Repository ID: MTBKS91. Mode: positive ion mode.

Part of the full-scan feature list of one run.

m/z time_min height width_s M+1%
130.050 5.09 4.9e5 21 -
156.654 5.12 5.3e5 5 26
374.148 5.12 4.8e5 7 -
121.122 5.14 2.4e6 6 -
188.070 5.14 2.0e6 6 -
165.167 5.14 1.2e6 12 17
267.170 5.14 1.1e6 6 13
143.107 5.14 5.4e5 6 9
121.122 5.19 2.3e6 11 -
205.094 5.19 9.8e5 7 -
205.100 5.19 7.4e5 11 -
205.097 5.23 4.9e7 7 12
188.070 5.23 1.5e7 7 12
409.187 5.23 2.3e6 6 22
207.149 5.23 8.6e5 7 13
240.170 5.25 7.5e5 7 12
394.164 5.27 1.0e7 7 16
416.239 5.29 2.6e6 9 21
266.162 5.29 2.0e6 6 30
531.318 5.29 4.8e5 6 30
265.154 5.31 1.2e6 7 14
220.100 5.31 7.1e5 25 -
202.089 5.31 5.1e5 21 10
121.122 5.34 2.1e6 7 -
254.186 5.34 1.2e6 14 14
556.217 5.34 7.3e5 7 19
298.097 5.38 6.0e6 6 11
102.091 5.50 6.0e6 24 -
517.155 5.50 1.1e6 7 23
144.081 5.53 4.1e6 7 1
161.107 5.53 3.9e6 7 11
340.160 5.53 1.3e6 8 15
325.092 5.58 1.4e6 9 14
323.109 5.61 5.3e5 7 12
176.159 5.64 6.4e5 14 20
348.165 5.64 5.5e5 8 16
372.213 5.64 5.2e5 8 20
102.091 5.68 4.8e6 8 -
444.207 5.68 1.1e6 9 18
360.129 5.68 5.1e5 9 16
343.102 5.71 3.4e6 9 16
181.049 5.71 1.9e6 7 10
362.144 5.74 4.4e6 7 17
345.118 5.74 8.1e5 9 17
165.054 5.74 6.5e5 7 9
344.134 5.74 5.2e5 7 17
327.107 5.74 5.1e5 7 16
346.149 5.77 3.8e6 8 15
255.090 5.77 1.0e6 8 19
401.114 5.79 1.9e6 8 14
503.146 5.79 5.5e5 6 15
450.197 5.82 5.2e6 8 18
102.091 5.82 4.6e6 8 -
265.143 5.82 3.3e6 6 16
462.233 5.82 2.4e6 6 23
427.196 5.82 2.2e6 6 20
445.207 5.82 1.8e6 6 22
407.159 5.82 1.7e6 6 16
413.141 5.82 8.1e5 6 16
271.117 5.82 7.7e5 8 12
325.113 5.82 6.1e5 8 -
295.129 5.82 5.9e5 8 -
265.154 5.85 2.9e6 7 15
121.122 5.85 1.5e6 10 -
217.154 5.85 4.9e5 9 -
342.176 5.88 1.9e6 7 14
163.096 5.88 1.5e6 7 7
325.149 5.88 1.1e6 7 13
517.155 5.88 6.4e5 7 -
370.171 5.88 5.3e5 7 -
362.144 5.91 3.0e6 7 17
102.091 5.94 4.6e6 16 -
319.151 5.94 1.1e6 7 -
210.160 5.94 7.6e5 7 -
312.165 5.94 7.0e5 7 12
295.139 5.94 5.1e5 8 12
362.181 5.97 1.5e6 6 -
351.201 5.97 6.6e5 8 16
403.196 5.97 6.4e5 6 19
153.127 5.97 5.6e5 8 10
183.101 5.97 5.5e5 8 -
360.129 5.99 4.8e5 8 -
177.167 6.01 1.7e7 8 23
168.654 6.01 5.0e6 8 22
265.128 6.01 3.8e6 7 12
353.327 6.01 2.7e6 10 21
282.154 6.01 2.4e6 7 12
163.060 6.01 2.2e6 4 7
309.228 6.01 1.6e6 6 34
344.134 6.01 1.2e6 7 14
151.112 6.01 1.1e6 8 11
529.249 6.01 1.0e6 7 22
160.141 6.01 7.8e5 7 18
340.217 6.01 6.7e5 6 42
430.228 6.04 5.7e6 7 19
251.149 6.04 3.2e6 7 11
325.113 6.04 2.6e6 5 14
383.264 6.04 2.5e6 5 40
355.222 6.04 2.5e6 7 39
413.201 6.04 1.5e6 5 19
325.092 6.04 1.3e6 19 -
181.049 6.04 8.7e5 4 -
427.181 6.04 7.9e5 7 16
575.254 6.04 6.6e5 5 20
842.423 6.04 5.2e5 5 -
264.147 6.04 5.0e5 7 29
178.175 6.06 2.9e6 7 21
343.102 6.06 1.9e6 8 19
356.230 6.06 1.9e6 6 37
195.065 6.06 1.4e6 6 10
169.662 6.06 8.1e5 10 -
788.355 6.06 7.8e5 6 -
357.118 6.06 6.1e5 7 -
438.233 6.06 6.0e5 6 19
359.133 6.06 6.0e5 6 -
374.144 6.06 5.7e5 6 15
355.343 6.06 5.7e5 10 21
376.160 6.08 4.0e6 7 18
190.089 6.08 6.9e5 6 10
685.197 6.08 5.2e5 6 -
335.133 6.10 8.7e6 5 14
370.170 6.10 2.9e6 5 16
549.254 6.10 1.7e6 8 29
353.144 6.10 8.2e5 5 16
362.144 6.10 6.8e5 5 -
387.201 6.10 6.5e5 7 18
177.112 6.10 6.0e5 5 -
566.281 6.10 4.9e5 5 25
276.217 6.13 5.6e5 7 11
406.164 6.15 3.4e6 13 16
163.039 6.15 1.8e6 4 20
420.186 6.17 4.1e6 6 21
295.102 6.17 1.0e6 6 13
209.117 6.17 5.5e5 9 13
355.102 6.20 2.1e7 8 18
163.039 6.20 3.3e6 6 11
121.122 6.20 1.1e6 25 -
436.181 6.20 4.8e5 8 -
372.129 6.23 1.4e6 6 15
726.224 6.23 8.3e5 6 32
312.165 6.25 1.1e6 6 14
277.128 6.25 8.0e5 6 -
353.086 6.28 7.7e5 7 16
181.049 6.28 6.9e5 8 -
374.144 6.31 3.6e6 7 16
354.176 6.31 3.1e6 7 16
175.096 6.31 8.3e5 7 -
195.065 6.31 5.3e5 7 -
487.192 6.31 5.2e5 7 -
102.091 6.34 4.4e6 17 -
540.229 6.34 5.0e5 8 21
464.212 6.36 7.9e6 7 23
285.133 6.36 1.6e6 7 16
406.207 6.36 1.1e6 10 18
227.128 6.36 9.1e5 9 14
362.181 6.36 8.6e5 7 -
163.060 6.36 5.1e5 11 -
400.217 6.39 5.6e6 7 16
295.102 6.39 1.3e6 7 13
392.191 6.39 1.3e6 7 17
383.191 6.39 9.4e5 7 15
251.149 6.39 9.3e5 7 11
213.112 6.39 5.6e5 7 -
782.402 6.39 5.1e5 5 -
675.320 6.42 8.8e5 7 30
387.201 6.45 3.1e6 7 18
225.148 6.45 1.5e6 7 15
372.129 6.45 1.2e6 7 17
404.228 6.45 1.1e6 7 19
207.138 6.45 1.0e6 7 14
163.039 6.45 9.5e5 7 11
492.186 6.45 6.8e5 7 22
525.218 6.45 5.9e5 7 -
189.127 6.48 6.5e5 7 -
335.133 6.48 6.5e5 7 -
370.171 6.48 6.2e5 9 -
232.191 6.48 6.1e5 7 -
309.191 6.48 4.8e5 7 -
359.170 6.51 4.8e5 7 16
102.091 6.57 5.0e6 18 -
219.149 6.57 4.3e6 7 14
772.448 6.57 4.1e6 7 41
623.315 6.57 3.9e6 7 63
464.176 6.57 1.5e6 7 17
1228.597 6.57 1.4e6 7 62
457.155 6.57 1.2e6 7 19
610.395 6.57 8.0e5 7 32
389.155 6.57 6.1e5 7 -
325.113 6.57 5.2e5 7 16
434.202 6.66 3.7e6 7 20
202.089 6.69 4.4e6 10 9
516.229 6.69 6.9e5 8 -
102.091 6.72 5.1e6 7 -
444.244 6.72 8.1e5 8 20
419.191 6.72 4.9e5 7 18
422.202 6.75 1.1e6 7 -
102.091 6.78 5.1e6 17 -
695.365 6.78 3.7e6 7 39
339.107 6.78 2.6e6 7 18
348.186 6.78 6.3e5 7 -
